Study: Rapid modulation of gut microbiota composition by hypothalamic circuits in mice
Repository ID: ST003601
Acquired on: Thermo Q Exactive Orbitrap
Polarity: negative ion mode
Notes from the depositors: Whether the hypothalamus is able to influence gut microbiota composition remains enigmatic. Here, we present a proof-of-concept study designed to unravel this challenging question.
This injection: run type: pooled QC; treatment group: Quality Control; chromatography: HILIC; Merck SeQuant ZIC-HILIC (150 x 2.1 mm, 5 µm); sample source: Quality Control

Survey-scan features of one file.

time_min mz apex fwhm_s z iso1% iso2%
21.66 128.0366 3.3e6 16 - - -
21.71 93.0086 2.3e6 45 - - -
21.87 61.9883 5.6e6 29 - - -
21.87 92.0077 5.2e6 32 - - -
22.25 91.0044 2.3e8 68 - - -
22.25 89.0251 5.6e6 103 - - -
22.41 128.0366 3.1e6 58 - - -
22.57 160.8432 5.1e6 119 - - -
22.57 164.8371 1.6e6 392 1 3 -
22.57 91.0016 1.5e6 42 - - -
22.68 91.0044 2.2e8 36 1 3 -
23.11 91.0044 2.1e8 16 - - -
23.22 61.9883 5.6e6 32 - - -
23.54 146.9672 9.0e6 190 - - -
23.54 61.9882 5.4e6 16 - - -
23.54 89.0251 5.2e6 19 - - -
23.59 92.0077 5.1e6 35 - - -
23.80 89.0251 4.6e6 19 - - -
23.86 243.8994 1.5e6 125 - - -
23.97 91.0044 2.3e8 32 - - -
24.13 89.0251 5.4e6 45 - - -
24.18 91.0044 2.3e8 26 1 2 1
24.23 160.8431 5.4e6 39 - - -
24.23 61.9883 4.9e6 19 - - -
24.56 91.0044 2.3e8 22 1 2 -
24.56 128.0366 4.1e6 55 - - -
24.56 80.9753 1.6e6 187 - - -
24.66 146.9672 8.7e6 42 - - -
24.88 89.0251 4.7e6 64 - - -
25.57 61.9883 6.5e6 26 - - -
25.57 164.8372 1.7e6 29 - - -
25.79 128.0367 4.2e6 32 - - -
25.79 80.9753 1.1e6 99 - - -
25.95 187.8620 1.3e7 298 1 3 62
25.95 146.9672 1.1e7 87 - - -
25.95 214.8807 6.1e6 212 1 3 29
25.95 162.8403 5.5e6 389 - - -
25.95 89.0252 4.2e6 19 - - -
25.95 191.8560 1.2e6 257 - - -
26.00 159.8798 1.0e6 253 1 4 64
26.21 91.0045 1.8e8 13 - - -
26.27 61.9883 7.2e6 48 - - -
26.27 89.0252 4.0e6 48 - - -
26.27 241.8993 1.2e6 170 - - -
26.32 91.0044 1.9e8 16 1 0 -
26.32 146.9672 1.2e7 54 1 0 -
26.59 128.0367 3.0e6 55 1 7 -
26.59 91.0016 1.5e6 83 - - -
26.64 92.0077 4.4e6 32 - - -
26.75 61.9883 7.5e6 13 - - -
26.80 91.0044 1.8e8 51 - - -
26.80 119.9483 1.9e6 109 - - -
26.85 160.8432 5.6e6 157 - - -
27.12 92.0077 4.2e6 167 - - -
27.23 89.0251 3.5e6 167 - - -
27.49 146.9672 1.3e7 96 - - -
27.55 160.8432 5.6e6 135 - - -
27.55 162.8403 5.3e6 138 1 3 32
27.55 128.0367 4.4e6 29 - - -
27.55 80.9753 1.1e6 42 - - -
27.65 91.0044 1.5e8 22 1 0 -
27.76 128.0367 1.9e6 23 - - -
27.87 91.0044 1.5e8 35 - - -
28.24 128.0367 1.9e6 48 - - -
28.24 133.0155 1.1e6 19 - - -
28.62 121.9454 1.0e6 205 - - -
28.67 61.9883 1.0e7 16 - - -
28.67 133.0155 1.5e6 19 - - -
28.73 91.0044 1.3e8 29 - - -
28.78 80.9753 1.0e6 100 - - -
28.89 93.0087 1.3e6 103 - - -
28.94 61.9883 1.1e7 45 - - -
29.05 61.9883 1.1e7 13 - - -
29.05 86.0001 1.1e6 67 - - -
29.10 91.0044 1.2e8 26 1 0 -
29.37 128.0366 1.7e6 58 - - -
29.42 80.9753 1.1e6 13 - - -
29.47 61.9883 1.0e7 10 - - -
29.63 61.9883 1.1e7 22 - - -
29.63 86.0001 1.2e6 32 - - -
29.85 91.0044 9.3e7 45 - - -
29.85 80.9753 1.1e6 35 - - -
29.90 86.0001 1.1e6 19 - - -
30.12 128.0366 1.3e6 23 - - -
30.17 146.9672 7.0e6 29 - - -
30.17 80.9752 1.3e6 10 - - -
30.17 121.9454 1.0e6 42 - - -
30.49 128.0367 1.3e6 32 - - -
30.55 68.9958 9.9e5 26 - - -
30.60 149.9956 5.5e6 183 - - -
30.60 133.0155 1.5e6 210 - - -
30.60 121.9454 1.0e6 13 - - -
30.71 91.0044 8.2e7 32 - - -
30.76 86.0001 1.5e6 36 - - -
30.76 80.9753 1.2e6 36 - - -
30.82 61.9883 8.9e6 36 1 0 -
31.09 91.0044 7.9e7 26 - - -
31.09 128.0366 1.4e6 36 - - -
31.14 86.0001 1.5e6 36 - - -
31.14 80.9753 1.2e6 20 - - -
